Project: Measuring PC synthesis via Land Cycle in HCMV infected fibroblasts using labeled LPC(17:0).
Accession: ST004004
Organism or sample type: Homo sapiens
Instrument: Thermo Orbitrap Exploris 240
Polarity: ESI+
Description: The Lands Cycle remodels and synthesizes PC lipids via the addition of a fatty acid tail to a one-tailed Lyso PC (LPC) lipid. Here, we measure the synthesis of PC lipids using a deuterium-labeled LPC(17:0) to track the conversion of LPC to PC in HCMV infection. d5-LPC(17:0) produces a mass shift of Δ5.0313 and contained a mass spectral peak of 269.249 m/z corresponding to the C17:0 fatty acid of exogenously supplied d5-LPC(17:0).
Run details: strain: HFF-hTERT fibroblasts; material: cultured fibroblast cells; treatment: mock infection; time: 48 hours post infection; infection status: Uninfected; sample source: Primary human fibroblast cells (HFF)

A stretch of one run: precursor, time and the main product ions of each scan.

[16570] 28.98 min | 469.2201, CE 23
87.1199/397
93.1269/425
103.0193/437
284.7978/431
450.7944/453
469.2188/999

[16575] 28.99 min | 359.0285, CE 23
54.0327/766
62.0944/768
66.9131/930
81.0034/924
128.8789/999
277.0532/832
286.1036/902

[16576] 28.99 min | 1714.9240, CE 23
196.3787/765
291.6981/816
294.6052/727
468.6080/739
536.2585/757
627.1948/764
672.0843/849
756.4610/835
921.3036/793
983.5444/999
1235.8661/865

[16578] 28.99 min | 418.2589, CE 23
86.8942/850
115.9157/999
120.0911/763
171.0760/861
257.0806/951

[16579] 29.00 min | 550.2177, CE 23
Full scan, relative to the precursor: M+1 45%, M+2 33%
80.9137/755
84.0396/782
99.0064/918
272.7597/999
286.0298/872
312.1231/843
351.7541/819

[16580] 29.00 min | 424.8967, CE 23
86.9695/999
130.1289/933
226.9264/950

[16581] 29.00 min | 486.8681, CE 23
57.0440/925
116.0227/942
221.0650/999
477.9225/939

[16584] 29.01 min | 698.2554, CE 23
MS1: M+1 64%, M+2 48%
78.8938/413
110.0892/392
124.0299/376
154.9370/394
236.7705/377
239.0953/735
257.2412/374
265.2845/373
295.1028/999
369.1209/584
436.2064/433
452.2500/442
643.3717/390

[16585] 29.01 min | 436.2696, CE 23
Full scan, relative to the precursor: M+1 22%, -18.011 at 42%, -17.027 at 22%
52.4062/857
54.5195/837
57.3333/796
70.8516/832
73.4580/731
83.7492/787
111.1502/781
124.3932/754
132.9785/704
133.7891/864
153.5724/999
248.3485/760

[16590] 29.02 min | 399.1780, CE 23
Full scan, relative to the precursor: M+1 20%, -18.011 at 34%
81.9544/23
146.9800/27
273.1637/23
312.1524/22
399.1777/999

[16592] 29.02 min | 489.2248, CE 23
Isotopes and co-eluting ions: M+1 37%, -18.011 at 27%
189.1855/65
307.0920/62
393.4062/60
400.9870/65
485.4493/57
489.2247/999

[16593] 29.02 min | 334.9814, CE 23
57.0694/835
181.1803/999
187.9510/892
264.2752/924
